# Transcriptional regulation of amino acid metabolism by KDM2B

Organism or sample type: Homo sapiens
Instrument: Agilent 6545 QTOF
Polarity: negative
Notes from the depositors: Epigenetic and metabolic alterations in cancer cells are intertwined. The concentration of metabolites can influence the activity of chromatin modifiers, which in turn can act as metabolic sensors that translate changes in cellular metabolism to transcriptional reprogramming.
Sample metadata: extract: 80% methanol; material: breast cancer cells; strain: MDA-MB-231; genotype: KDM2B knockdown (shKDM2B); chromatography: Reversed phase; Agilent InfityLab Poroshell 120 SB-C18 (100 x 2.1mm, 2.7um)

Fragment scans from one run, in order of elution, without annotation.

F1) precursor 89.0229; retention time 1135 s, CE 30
# mz|Relative (%)
58.9794|9
61.6299|10
70.8434|24
89.0226|100

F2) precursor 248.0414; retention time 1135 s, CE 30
# mz|Relative (%)
89.0034|3
102.0036|3
102.9997|5
117.0162|4
130.0153|14
131.0127|14
156.0123|3
157.0096|4
173.0269|13
174.0243|84
175.0193|58
184.0017|3
185.8743|3
201.0216|16
202.0171|100
203.0147|72
217.0329|15
218.0310|76
219.0267|47
220.0290|17
221.0267|10
231.0516|4

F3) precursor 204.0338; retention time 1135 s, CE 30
# mz|Relative (%)
129.0197|4
130.0167|23
131.0123|21
148.0262|1
157.0152|11
158.0108|100
159.0083|88
160.0275|2
160.9505|2
174.0243|2
175.0200|2

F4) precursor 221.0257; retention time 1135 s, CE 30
# mz|Relative (%)
58.9931|4
89.0035|22
92.9947|7
103.9190|4
113.0008|8
130.0153|8
131.0121|24
145.0280|16
174.0238|33
175.0190|100
176.0181|18
177.8444|3
184.8784|3
185.8741|14
190.0189|4
191.0141|8
201.9491|2
203.0149|5
221.0260|39

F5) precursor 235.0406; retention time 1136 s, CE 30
# mz|Relative (%)
87.0052|7
89.0034|14
102.0036|24
102.9999|100
104.0196|11
105.0158|16
130.0153|6
131.0123|20
150.9999|10
158.0108|23
159.0067|62
173.0270|10
174.0243|24
175.0193|11
188.0399|36
189.0363|73
190.0338|6
214.9942|6
216.0386|8
217.0329|57
218.0312|95
235.0434|31

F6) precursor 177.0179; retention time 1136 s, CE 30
# mz|Relative (%)
62.0677|8
62.9907|7
71.9396|10
78.9574|24
87.0052|12
92.9939|50
113.0007|46
126.0126|7
130.0167|16
131.0141|59
132.0122|100
132.9887|10
146.9593|17
147.9630|16
148.9651|12
177.0166|49

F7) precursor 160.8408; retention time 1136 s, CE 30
# mz|Relative (%)
57.0333|2
87.0052|4
99.0434|3
101.0229|2
104.0196|4
105.0158|5
115.0190|1
116.9274|2
118.9648|2
129.0185|1
130.0153|2
131.0123|4
131.9834|3
132.9800|16
146.9593|4
157.9393|2
158.9362|5
160.8403|100

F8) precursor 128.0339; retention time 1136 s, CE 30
# mz|Relative (%)
66.8604|52
67.3170|53
71.1146|46
74.2644|49
74.6997|55
80.1472|49
91.5778|50
94.6968|57
111.3110|51
119.0522|52
128.0344|100

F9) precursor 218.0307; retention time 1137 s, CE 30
# mz|Relative (%)
86.0093|2
87.0052|7
130.0167|1
144.0315|3
145.0278|3
171.0303|1
172.0274|9
173.0225|9
174.0417|1
199.0223|1
200.0198|2
201.0159|1
218.0311|100

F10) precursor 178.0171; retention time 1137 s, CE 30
# mz|Relative (%)
78.9574|7
92.9947|17
102.9998|5
113.0008|13
115.0190|5
131.0145|20
132.0121|100
133.0077|83
134.9864|13
150.9524|13
178.0178|4

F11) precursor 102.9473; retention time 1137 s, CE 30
# mz|Relative (%)
52.2258|59
55.1676|58
66.2001|57
87.9238|100
88.8991|60
97.7208|91

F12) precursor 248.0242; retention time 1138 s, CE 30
# mz|Relative (%)
86.0085|3
87.0052|6
89.0034|4
103.0007|6
115.0190|3
130.0166|16
131.0121|24
156.0123|6
157.0096|4
173.0269|21
174.0242|84
175.0190|62
184.0017|4
201.0219|23
202.0197|100
203.0144|81
217.0327|18
218.0309|99
219.0263|53
220.0289|18
221.0257|11
231.0516|5

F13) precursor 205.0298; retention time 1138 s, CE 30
# mz|Relative (%)
130.0153|11
131.0123|25
149.0235|1
158.0108|39
159.0083|100
160.0135|1
160.9504|2
174.0225|1
175.0193|2

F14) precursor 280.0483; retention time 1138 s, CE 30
# mz|Relative (%)
104.0186|10
130.0155|67
131.0122|100
147.0083|12
148.0262|44
149.0220|42
169.2182|10
217.0329|13
218.0310|64
219.0269|46
233.0397|11

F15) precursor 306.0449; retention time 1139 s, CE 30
# mz|Relative (%)
63.0833|2
130.0154|19
131.0122|29
145.0285|3
173.0268|14
174.0222|96
175.0193|100
217.0329|4
218.0311|7
243.0308|4
244.0288|17
245.0231|7
261.0397|7
262.0383|23
263.0343|11
287.0397|28
288.0337|71
289.0325|24

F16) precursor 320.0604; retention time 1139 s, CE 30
# mz|Relative (%)
53.0407|10
107.0224|10
130.0153|28
131.0123|32
145.0268|14
146.9593|28
174.0241|100
175.0190|87
188.0398|57
189.0359|59
191.8255|11
245.0231|18
258.0415|19
267.0004|9
276.0550|23
277.0496|18
287.0396|13
288.0339|43
289.0334|21
301.0571|21
302.0501|69
303.0488|23

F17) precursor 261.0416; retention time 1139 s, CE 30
# mz|Relative (%)
128.0234|1
129.0198|24
130.0167|100
131.0123|61
216.0388|3
217.0327|16
218.0308|24
219.0266|4
243.0306|9
244.0254|9
261.0436|9

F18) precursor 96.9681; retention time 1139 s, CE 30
# mz|Relative (%)
71.9038|2
78.9574|100
79.9557|13

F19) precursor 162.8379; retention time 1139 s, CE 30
# mz|Relative (%)
89.0034|6
110.0793|2
118.9907|11
130.0153|3
131.0123|5
142.9910|4
144.0314|5
162.8380|100

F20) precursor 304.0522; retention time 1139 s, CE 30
# mz|Relative (%)
98.0662|4
112.0757|4
129.0199|7
130.0167|22
131.0123|11
144.0314|8
145.0285|12
172.0296|11
173.0268|89
174.0240|100
175.0193|18
242.0349|7
243.0308|14
258.0415|6
260.0464|11
261.0428|20
285.0481|6
286.0404|53
287.0393|67

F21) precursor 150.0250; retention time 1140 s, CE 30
# mz|Relative (%)
50.9177|6
54.0801|6
59.9580|6
66.0725|6
92.9275|14
104.0198|40
105.0158|85
106.9888|6
129.0199|10
130.0155|69
131.0124|100

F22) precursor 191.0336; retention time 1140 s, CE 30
# mz|Relative (%)
58.9932|4
87.9238|6
101.9509|1
102.9472|100
103.9189|5
105.0160|3
111.0075|1
130.0165|3
131.0123|1
133.0105|1
145.0099|2
146.9373|30

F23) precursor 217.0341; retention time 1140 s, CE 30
# mz|Relative (%)
71.8864|1
85.0125|1
86.0086|7
87.0052|7
91.0251|1
98.0819|1
130.0167|1
143.0348|1
144.0314|3
171.0300|3
172.0275|12
197.0635|1
199.0225|3
200.0197|4
217.0329|100

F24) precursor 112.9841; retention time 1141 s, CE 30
# mz|Relative (%)
68.9943|100
72.9650|2
85.8936|3
112.9848|5

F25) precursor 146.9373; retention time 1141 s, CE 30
# mz|Relative (%)
59.5641|22
70.6228|28
71.2964|44
87.9238|49
97.7199|41
102.9472|100
120.6325|25
133.2232|24

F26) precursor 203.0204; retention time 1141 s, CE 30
# mz|Relative (%)
75.0037|1
129.0198|8
130.0153|20
156.0178|1
157.0153|36
158.0108|100
160.0272|2
173.0267|2
174.0220|3

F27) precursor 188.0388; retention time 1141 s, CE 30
# mz|Relative (%)
57.9968|10
72.9656|9
87.0075|11
99.9243|12
100.9520|100
116.9274|13
141.8673|23
144.9424|37

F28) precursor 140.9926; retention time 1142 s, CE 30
# mz|Relative (%)
66.9528|84
75.4730|100
132.5505|95
134.7843|98

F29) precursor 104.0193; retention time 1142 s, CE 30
# mz|Relative (%)
71.0884|50
71.9970|100
99.0453|49

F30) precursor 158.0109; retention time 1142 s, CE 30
# mz|Relative (%)
72.9627|2
85.1189|2
87.0052|3
92.9938|2
97.0281|2
102.9879|6
113.0019|2
114.9875|8
115.9300|3
116.9382|4
129.0200|9
130.0166|100
131.0122|100
148.0262|2
149.0220|3
158.0106|23

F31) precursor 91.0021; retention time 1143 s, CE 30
# mz|Relative (%)
69.3873|24
70.4537|100
79.4797|30

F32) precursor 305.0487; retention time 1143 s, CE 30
# mz|Relative (%)
122.0972|2
129.0199|6
130.0152|22
131.0124|16
144.0314|2
145.0285|4
173.0268|40
174.0221|100
175.0193|48
218.0311|3
243.0308|10
244.0257|9
245.0231|3
251.3001|2
258.0415|3
261.0404|14
262.0384|16
286.0413|10
287.0392|50
288.0334|37

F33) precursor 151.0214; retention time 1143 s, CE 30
# mz|Relative (%)
90.8918|7
92.9275|24
102.9334|7
104.0196|15
105.0159|97
130.0153|27
131.0123|100

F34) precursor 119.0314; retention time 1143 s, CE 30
# mz|Relative (%)
50.5885|75
72.9632|100
79.8689|78

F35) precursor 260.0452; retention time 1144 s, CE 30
# mz|Relative (%)
128.0234|6
129.0198|61
130.0153|100
131.0123|29
216.0385|10
217.0327|28
218.0307|11
242.0346|8
243.0304|12
260.0463|7

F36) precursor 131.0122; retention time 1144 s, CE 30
# mz|Relative (%)
52.4625|60
71.6230|100
79.6298|53
83.6362|56
94.0369|68
97.7181|97

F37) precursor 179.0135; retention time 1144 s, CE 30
# mz|Relative (%)
51.0265|4
72.9638|5
89.0042|7
94.1173|5
103.0007|8
132.0116|35
133.0074|100
134.9863|23
141.8673|5
150.1482|4
150.9542|15
179.0132|16

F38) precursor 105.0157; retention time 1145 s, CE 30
# mz|Relative (%)
71.5643|75
72.3301|100
74.4706|75
75.8594|73
81.2355|78

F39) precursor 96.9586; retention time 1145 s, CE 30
# mz|Relative (%)
71.1453|1
78.9574|36
79.9557|5
96.9584|100

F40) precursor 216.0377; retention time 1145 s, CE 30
# mz|Relative (%)
85.0125|3
86.0085|13
87.0052|5
89.1174|2
117.0834|1
130.0153|2
143.0348|2
171.0294|7
171.9526|2
187.0431|2
199.0250|5
210.9353|2
216.0385|100

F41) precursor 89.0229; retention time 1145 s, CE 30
# mz|Relative (%)
60.9915|7
63.3024|6
71.5265|11
73.9895|7
89.0233|100

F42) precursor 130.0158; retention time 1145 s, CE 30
# mz|Relative (%)
50.7829|88
58.2600|85
59.2999|92
59.4505|100

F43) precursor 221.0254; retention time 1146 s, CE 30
# mz|Relative (%)
58.9927|3
89.0037|21
92.9947|12
99.9243|4
103.9190|4
113.0008|6
130.0167|9
131.0123|15
144.0314|4
145.0268|9
174.0242|37
175.0191|100
176.0184|14
177.8444|4
185.8741|19
190.0214|4
191.0141|6
221.0257|40

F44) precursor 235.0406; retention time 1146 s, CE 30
# mz|Relative (%)
58.9137|5
70.9527|12
102.0036|16
103.0007|100
104.0196|7
131.0123|6
146.9373|7
150.9999|7
158.0108|19
159.0080|54
173.0270|6
174.0222|16
175.0193|10
188.0394|13
189.0360|38
190.0189|5
217.0356|29
218.0303|42
235.0434|13

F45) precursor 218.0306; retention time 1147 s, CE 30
# mz|Relative (%)
71.9396|1
86.0084|3
87.0052|8
131.0123|1
144.0314|1
145.0285|2
172.0278|4
173.0246|5
199.0223|1
200.0195|3
201.0159|1
218.0311|100

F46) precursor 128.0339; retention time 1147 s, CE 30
# mz|Relative (%)
52.4398|40
60.1988|44
70.8429|90
71.8419|37
72.4897|41
97.7217|82
108.6023|43
128.0344|100

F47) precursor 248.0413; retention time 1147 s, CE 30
# mz|Relative (%)
87.0052|4
102.9997|5
112.9837|3
115.0190|3
116.0200|3
117.0162|3
130.0154|21
131.0122|24
156.0123|5
173.0270|7
174.0222|40
175.0196|33
185.8743|4
201.0213|7
202.0172|49
203.0147|40
217.0328|20
218.0310|100
219.0268|54
220.0296|6
221.0267|7
231.9905|3

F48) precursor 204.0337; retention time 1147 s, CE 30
# mz|Relative (%)
129.0198|4
130.0167|21
131.0123|21
148.0262|1
149.0237|1
157.0152|11
158.0108|100
159.0083|93
160.0266|2
160.9505|2
174.0242|5
175.0196|4

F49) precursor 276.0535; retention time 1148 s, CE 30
# mz|Relative (%)
123.0821|1
129.0199|7
130.0165|83
131.0122|100
143.0348|4
144.0313|37
145.0283|52
218.0311|2
231.0516|6
232.0474|27
233.0426|18
244.0257|4
245.0231|2
258.0424|9
259.0430|4
276.0541|12

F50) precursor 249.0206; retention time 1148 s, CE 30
# mz|Relative (%)
87.0052|6
102.9998|5
106.0503|3
108.8485|3
126.9232|3
130.0167|9
131.0122|31
156.0141|4
173.0248|3
174.0244|31
175.0194|61
202.0201|30
203.0146|69
204.9408|4
218.0308|66
219.0267|100
220.0296|5
221.0267|12

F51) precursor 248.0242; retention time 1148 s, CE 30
# mz|Relative (%)
102.0036|3
103.0007|6
115.0190|3
130.0166|22
131.0124|25
173.0270|11
174.0241|48
175.0193|32
188.2353|3
201.0216|14
202.0195|59
203.0145|36
217.0326|26
218.0309|100
219.0265|55
220.0296|9
221.0267|6

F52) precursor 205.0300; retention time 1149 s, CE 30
# mz|Relative (%)
130.0153|11
131.0123|24
149.0217|1
158.0108|37
159.0084|100
160.0135|1
160.9506|2
174.0241|2
175.0190|4
176.9457|1

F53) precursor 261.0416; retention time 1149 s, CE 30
# mz|Relative (%)
129.0198|27
130.0167|100
131.0123|66
216.0380|2
217.0357|16
218.0308|27
219.0265|4
242.0348|2
243.0304|11
244.0289|9
261.0435|10

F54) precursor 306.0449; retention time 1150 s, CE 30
# mz|Relative (%)
64.0674|2
72.9662|3
78.0522|3
85.9155|3
97.0164|3
130.0154|16
131.0118|20
173.0278|12
174.0221|95
175.0193|100
217.0359|3
218.0311|5
243.0308|3
244.0247|15
245.0231|7
261.0437|4
262.0378|22
263.0352|11
287.0388|21
288.0341|63
289.0286|24

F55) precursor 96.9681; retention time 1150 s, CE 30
# mz|Relative (%)
70.4604|3
78.9574|100
79.9557|22

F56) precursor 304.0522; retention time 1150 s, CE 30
# mz|Relative (%)
54.0364|4
85.9903|4
121.8723|5
129.0199|12
130.0167|16
131.0123|6
145.9841|5
172.0318|12
173.0267|72
174.0241|100
175.0193|17
240.1918|5
243.0308|11
260.0464|8
261.0437|14
286.0411|42
287.0389|58

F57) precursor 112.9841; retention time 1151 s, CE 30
# mz|Relative (%)
60.9622|2
68.9942|100
71.1350|5
80.5983|2
85.7692|2
97.7208|5
100.6004|2
101.7131|2
103.5413|2
112.9848|6

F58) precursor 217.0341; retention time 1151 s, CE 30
# mz|Relative (%)
71.9009|1
86.0085|6
87.0051|8
130.0167|1
131.0123|1
144.0314|1
171.0303|2
172.0275|4
199.0250|2
200.0190|3
217.0329|100

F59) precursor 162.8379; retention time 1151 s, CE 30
# mz|Relative (%)
101.0036|2
118.9906|9
128.0248|2
128.9587|3
131.0123|3
138.0745|2
162.8380|100

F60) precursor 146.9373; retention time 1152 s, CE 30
# mz|Relative (%)
55.2205|23
69.3911|28
71.2947|76
78.7336|24
82.3972|22
87.9238|61
97.7199|31
102.9472|100
121.8443|29
